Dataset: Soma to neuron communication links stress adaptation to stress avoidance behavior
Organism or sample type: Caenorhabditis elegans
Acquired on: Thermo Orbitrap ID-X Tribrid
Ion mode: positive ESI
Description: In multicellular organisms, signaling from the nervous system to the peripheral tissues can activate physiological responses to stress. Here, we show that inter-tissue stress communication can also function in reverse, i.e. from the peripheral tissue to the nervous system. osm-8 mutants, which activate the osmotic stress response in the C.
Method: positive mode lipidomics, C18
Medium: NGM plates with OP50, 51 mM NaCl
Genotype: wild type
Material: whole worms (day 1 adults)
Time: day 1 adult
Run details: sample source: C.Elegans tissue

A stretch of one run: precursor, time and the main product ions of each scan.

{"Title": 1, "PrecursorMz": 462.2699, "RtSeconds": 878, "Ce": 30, "data": [[54.9843,0.505],[88.1118,1.000],[97.0650,0.632],[267.8614,0.503],[294.9315,0.622]]}

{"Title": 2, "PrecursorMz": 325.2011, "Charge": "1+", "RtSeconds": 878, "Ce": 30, "data": [[51.3900,0.791],[54.6375,1.000],[58.1314,0.910],[76.7235,0.820],[127.6274,0.907],[284.1452,0.919]]}

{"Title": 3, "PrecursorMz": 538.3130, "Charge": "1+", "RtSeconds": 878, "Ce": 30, "data": [[102.0549,0.261],[339.2885,1.000],[371.1220,0.086],[391.0750,0.089]]}

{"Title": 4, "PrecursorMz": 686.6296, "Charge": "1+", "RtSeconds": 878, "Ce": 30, "data": [[82.7769,0.957],[193.5516,0.899],[320.3199,1.000],[383.9400,0.979]]}

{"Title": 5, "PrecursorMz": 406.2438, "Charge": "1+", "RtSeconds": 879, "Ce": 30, "data": [[88.1116,1.000],[91.1225,0.781],[99.0444,0.888],[134.8210,0.930],[155.8635,0.864],[192.2079,0.786]]}

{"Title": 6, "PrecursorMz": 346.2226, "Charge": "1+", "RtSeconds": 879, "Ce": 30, "data": [[62.8989,0.920],[97.0633,0.882],[145.8263,1.000],[196.9784,0.882]]}

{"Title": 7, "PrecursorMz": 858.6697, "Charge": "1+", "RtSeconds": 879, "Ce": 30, "data": [[184.0732,1.000],[800.6174,0.079]]}

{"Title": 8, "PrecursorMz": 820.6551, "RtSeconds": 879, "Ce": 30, "data": [[88.1122,0.077],[184.0732,1.000],[212.0702,0.044],[230.9410,0.046],[566.6160,0.045],[592.5442,0.118]]}

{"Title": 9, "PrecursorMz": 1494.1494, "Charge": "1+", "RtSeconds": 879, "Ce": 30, "data": [[184.0733,1.000],[287.6916,0.052],[565.5294,0.045],[762.6002,0.054],[763.6094,0.095]]}

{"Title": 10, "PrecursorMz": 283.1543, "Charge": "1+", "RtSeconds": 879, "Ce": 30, "data": [[50.2804,1.000],[69.6217,0.965],[181.7917,0.924]]}

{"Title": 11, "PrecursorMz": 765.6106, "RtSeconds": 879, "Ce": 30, "data": [[102.1276,0.165],[120.9660,0.078],[164.0086,0.084],[184.0732,1.000],[185.0763,0.368],[186.0780,0.289],[207.8562,0.046],[417.4217,0.063],[603.5342,0.075],[625.5187,0.057],[765.5998,0.080]]}

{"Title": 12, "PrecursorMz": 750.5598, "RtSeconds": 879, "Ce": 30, "data": [[88.1120,1.000],[88.4960,0.051]]}

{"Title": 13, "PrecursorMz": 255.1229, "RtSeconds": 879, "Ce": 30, "data": [[137.0966,1.000],[139.0772,0.873],[172.6673,0.870]]}

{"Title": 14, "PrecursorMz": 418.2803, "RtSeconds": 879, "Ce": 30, "data": [[85.0452,0.998],[88.1125,1.000],[114.6374,0.878],[119.5331,0.992],[138.3968,0.904]]}

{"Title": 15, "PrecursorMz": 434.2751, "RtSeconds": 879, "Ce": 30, "data": [[59.9122,1.000],[80.5813,0.731],[80.7570,0.756],[88.1122,0.855],[109.4107,0.818],[121.7032,0.692],[293.0759,0.829]]}

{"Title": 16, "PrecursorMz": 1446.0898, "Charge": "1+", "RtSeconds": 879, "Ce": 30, "data": [[235.7634,0.447],[240.7834,0.377],[331.9045,0.375],[355.1465,0.427],[385.2452,0.411],[591.5350,1.000],[795.0966,0.437]]}

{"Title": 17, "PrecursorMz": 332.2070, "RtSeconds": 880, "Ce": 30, "data": [[56.4018,0.850],[58.1753,0.849],[58.9421,1.000],[103.4462,0.751],[140.0392,0.768],[284.7160,0.917]]}

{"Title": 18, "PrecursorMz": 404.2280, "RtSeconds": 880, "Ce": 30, "data": [[50.4143,0.692],[53.0192,0.633],[53.8349,0.585],[59.6856,0.675],[60.2192,0.564],[82.5512,0.697],[84.2783,0.694],[88.1121,1.000],[120.7513,0.664],[131.6280,0.651],[140.2710,0.591],[200.2802,0.519]]}

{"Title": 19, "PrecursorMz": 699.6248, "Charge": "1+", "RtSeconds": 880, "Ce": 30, "data": [[74.9964,0.937],[285.2987,0.952],[312.3026,1.000],[333.9751,0.921]]}

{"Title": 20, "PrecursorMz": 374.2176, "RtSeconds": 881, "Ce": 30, "data": [[88.1123,1.000],[249.8159,0.630],[277.1602,0.624],[339.1886,0.718]]}

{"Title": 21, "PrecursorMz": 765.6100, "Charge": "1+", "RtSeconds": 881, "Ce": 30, "data": [[120.9664,0.427],[164.0080,1.000],[184.0736,0.530],[250.2552,0.364],[324.9735,0.214],[367.1300,0.206],[566.2395,0.234],[603.5352,0.873],[625.5189,0.780],[723.5005,0.303]]}

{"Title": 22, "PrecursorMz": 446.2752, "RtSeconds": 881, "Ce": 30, "data": [[61.5149,0.841],[62.1560,0.916],[81.3882,0.871],[88.1118,1.000],[137.0829,0.832],[155.6740,0.937],[345.5427,0.834],[415.6249,0.848]]}

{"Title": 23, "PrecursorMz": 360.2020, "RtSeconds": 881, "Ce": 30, "data": [[56.3591,0.859],[64.7226,0.888],[85.4719,0.930],[104.6228,1.000],[165.0619,0.841]]}

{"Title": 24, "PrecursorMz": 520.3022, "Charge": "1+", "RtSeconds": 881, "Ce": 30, "data": [[60.8233,0.467],[102.0549,1.000],[125.4356,0.408],[195.6746,0.416],[423.8204,0.399]]}

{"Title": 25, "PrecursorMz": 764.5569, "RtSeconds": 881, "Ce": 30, "data": [[146.9816,0.070],[184.0732,1.000],[185.0766,0.244],[186.0778,0.072]]}

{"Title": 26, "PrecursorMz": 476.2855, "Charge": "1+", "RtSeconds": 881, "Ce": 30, "data": [[79.9411,0.857],[211.1713,0.859],[343.6765,1.000],[446.7125,0.901]]}

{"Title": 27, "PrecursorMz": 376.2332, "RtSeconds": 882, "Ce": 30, "data": [[52.5563,0.952],[78.3566,0.983],[81.8438,0.990],[90.0490,0.943],[96.0408,0.894],[131.5038,1.000],[285.5655,0.998]]}

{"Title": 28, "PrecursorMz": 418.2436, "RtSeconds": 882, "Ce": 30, "data": [[55.7911,0.965],[56.4843,1.000],[139.1271,0.808],[168.9323,0.891],[184.3876,0.920]]}

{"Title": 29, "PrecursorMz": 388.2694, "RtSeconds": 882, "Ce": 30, "data": [[79.0703,0.819],[112.8967,0.795],[112.9397,0.852],[151.0729,1.000],[191.0366,0.885]]}

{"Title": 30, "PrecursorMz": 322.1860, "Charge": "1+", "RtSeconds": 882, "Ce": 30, "data": [[61.9280,0.837],[89.8875,0.888],[198.0880,0.919],[204.0173,1.000]]}

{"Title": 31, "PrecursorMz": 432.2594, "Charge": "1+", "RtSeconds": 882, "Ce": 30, "data": [[67.5496,0.748],[80.1779,0.824],[117.9223,0.725],[225.3772,0.767],[283.7997,0.794],[287.0304,1.000]]}

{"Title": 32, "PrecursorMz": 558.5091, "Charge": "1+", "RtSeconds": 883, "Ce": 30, "data": [[101.6937,1.000],[296.2808,0.889],[392.6845,0.981],[465.3450,0.996]]}

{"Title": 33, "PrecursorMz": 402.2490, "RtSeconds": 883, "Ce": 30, "data": [[52.5626,0.961],[130.5701,1.000],[260.1345,0.977],[364.8871,0.921]]}

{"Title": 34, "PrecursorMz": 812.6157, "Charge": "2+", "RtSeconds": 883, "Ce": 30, "data": [[184.0732,1.000]]}

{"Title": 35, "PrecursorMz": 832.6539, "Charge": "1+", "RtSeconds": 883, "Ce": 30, "data": [[88.7273,0.072],[108.6772,0.077],[184.0731,1.000],[227.5002,0.084],[644.3499,0.094],[774.6060,0.093]]}

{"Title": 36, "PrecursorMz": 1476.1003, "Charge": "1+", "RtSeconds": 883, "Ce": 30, "data": [[184.0732,0.089],[591.5350,1.000],[603.5354,0.925],[604.5412,0.085]]}

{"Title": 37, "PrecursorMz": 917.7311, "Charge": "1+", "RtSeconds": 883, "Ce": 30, "data": [[184.0525,0.048],[184.0733,1.000],[300.0146,0.059],[301.0127,0.042],[504.3460,0.062],[800.6172,0.072]]}

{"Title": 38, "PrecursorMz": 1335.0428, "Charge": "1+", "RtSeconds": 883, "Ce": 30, "data": [[208.9571,0.857],[492.1250,0.990],[955.4337,1.000]]}

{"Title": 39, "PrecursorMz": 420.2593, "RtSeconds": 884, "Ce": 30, "data": [[56.0979,0.842],[108.3863,1.000],[146.9945,0.984],[181.7360,0.946],[401.2292,0.852]]}

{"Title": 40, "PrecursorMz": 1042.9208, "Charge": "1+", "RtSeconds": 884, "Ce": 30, "data": [[137.9569,0.979],[146.8911,0.919],[148.8203,0.864],[227.2401,0.912],[256.8075,0.874],[262.3098,0.981],[283.7873,0.932],[327.2456,1.000],[372.9076,0.851],[373.7785,0.863],[424.8181,0.885],[490.9062,0.935],[501.7233,0.866],[555.5699,0.981],[621.4005,0.972],[626.9728,0.869],[699.0299,0.899],[722.1040,1.000],[757.9828,0.880],[791.6198,0.959],[897.3376,0.924],[1028.4034,0.884]]}

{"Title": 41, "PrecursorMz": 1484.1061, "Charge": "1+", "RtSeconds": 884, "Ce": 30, "data": [[163.8435,0.424],[197.7706,0.362],[361.2740,0.928],[362.2800,0.553],[512.0786,0.361],[591.5350,1.000],[592.5525,0.777],[742.0562,0.399]]}

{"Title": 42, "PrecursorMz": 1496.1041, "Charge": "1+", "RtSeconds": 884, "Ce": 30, "data": [[212.2550,0.096],[246.9960,0.098],[311.2960,0.195],[347.6805,0.115],[361.2743,0.801],[362.2768,0.243],[392.2922,0.146],[481.9031,0.100],[603.5369,1.000],[604.5397,0.873],[696.6558,0.123],[858.9720,0.103],[1031.8876,0.107]]}

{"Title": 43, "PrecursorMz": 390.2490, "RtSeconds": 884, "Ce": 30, "data": [[130.0586,0.130],[149.0232,1.000],[158.0074,0.140],[167.0343,0.195],[272.8228,0.129]]}

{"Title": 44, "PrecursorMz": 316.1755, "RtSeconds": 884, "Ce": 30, "data": [[58.3537,1.000],[95.9795,0.862],[209.0113,0.745]]}

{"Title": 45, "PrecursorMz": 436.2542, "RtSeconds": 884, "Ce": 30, "data": [[57.2720,0.660],[60.3114,0.565],[149.0232,1.000],[171.1332,0.519],[201.1104,0.625]]}

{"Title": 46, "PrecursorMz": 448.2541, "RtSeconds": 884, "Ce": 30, "data": [[65.9531,1.000],[155.9173,0.987],[347.5648,0.930]]}

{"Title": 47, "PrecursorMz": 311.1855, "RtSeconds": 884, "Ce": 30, "data": [[61.6953,0.870],[76.5557,1.000],[99.0708,0.901],[140.3448,0.782],[147.9183,0.971],[182.4196,0.884]]}

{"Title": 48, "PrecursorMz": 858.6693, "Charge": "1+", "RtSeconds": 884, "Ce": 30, "data": [[184.0733,1.000],[800.6158,0.081]]}

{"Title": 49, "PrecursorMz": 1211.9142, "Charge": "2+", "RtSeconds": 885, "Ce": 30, "data": [[184.0732,1.000],[185.0766,0.044],[504.3459,0.111],[518.3605,0.074],[617.5513,0.075],[639.5338,0.142],[640.5388,0.052],[763.5211,0.182],[764.5349,0.082],[800.4435,0.046],[800.6205,0.147],[801.6228,0.077],[822.6025,0.296],[823.6006,0.130],[1211.9075,0.050]]}

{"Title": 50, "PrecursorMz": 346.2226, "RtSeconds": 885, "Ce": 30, "data": [[53.4384,0.898],[71.8412,0.950],[78.1789,1.000]]}

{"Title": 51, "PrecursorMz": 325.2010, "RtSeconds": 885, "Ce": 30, "data": [[75.3638,0.962],[85.8580,0.776],[109.1012,1.000],[118.5681,0.760],[132.2936,0.823],[208.2374,0.702],[269.9208,0.896]]}

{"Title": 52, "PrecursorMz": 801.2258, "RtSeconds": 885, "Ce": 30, "data": [[184.0735,1.000],[185.0766,0.044]]}

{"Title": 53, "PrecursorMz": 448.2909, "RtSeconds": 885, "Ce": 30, "data": [[52.0261,0.900],[88.0149,0.914],[88.1116,0.958],[248.2683,0.917],[257.1689,0.792],[317.8910,1.000]]}

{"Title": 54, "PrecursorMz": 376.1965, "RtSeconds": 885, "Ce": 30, "data": [[50.6911,0.960],[71.9833,0.892],[98.1948,0.871],[123.4302,1.000],[217.2540,0.969]]}

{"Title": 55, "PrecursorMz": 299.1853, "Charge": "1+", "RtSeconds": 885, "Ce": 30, "data": [[51.2533,0.752],[52.2649,1.000],[55.5090,0.871],[76.8357,0.870],[80.3503,0.877],[95.0666,0.744],[112.0543,0.772],[121.8437,0.906],[198.6302,0.837],[230.6653,0.932]]}

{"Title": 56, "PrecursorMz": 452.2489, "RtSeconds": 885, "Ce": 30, "data": [[89.0598,1.000],[120.9985,0.866],[133.0862,0.803],[331.7878,0.816]]}

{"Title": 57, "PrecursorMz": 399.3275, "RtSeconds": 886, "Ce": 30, "data": [[100.7527,0.792],[185.7396,0.960],[248.9664,1.000],[355.1779,0.787]]}

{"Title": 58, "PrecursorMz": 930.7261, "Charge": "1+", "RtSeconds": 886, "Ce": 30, "data": [[184.0734,1.000],[707.5274,0.085]]}

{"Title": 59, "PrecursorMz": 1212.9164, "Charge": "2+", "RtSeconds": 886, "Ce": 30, "data": [[184.0731,1.000],[185.0768,0.095],[211.5737,0.060],[330.5426,0.064],[639.5328,0.089],[650.7413,0.064],[763.5251,0.115],[764.5247,0.096],[800.6124,0.102],[801.6151,0.072],[822.5987,0.190],[823.6013,0.214],[824.6111,0.072],[969.8871,0.061],[1212.9208,0.086],[2087.9622,0.078]]}

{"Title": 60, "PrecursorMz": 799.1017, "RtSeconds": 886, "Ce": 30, "data": [[86.0961,0.041],[184.0732,1.000]]}
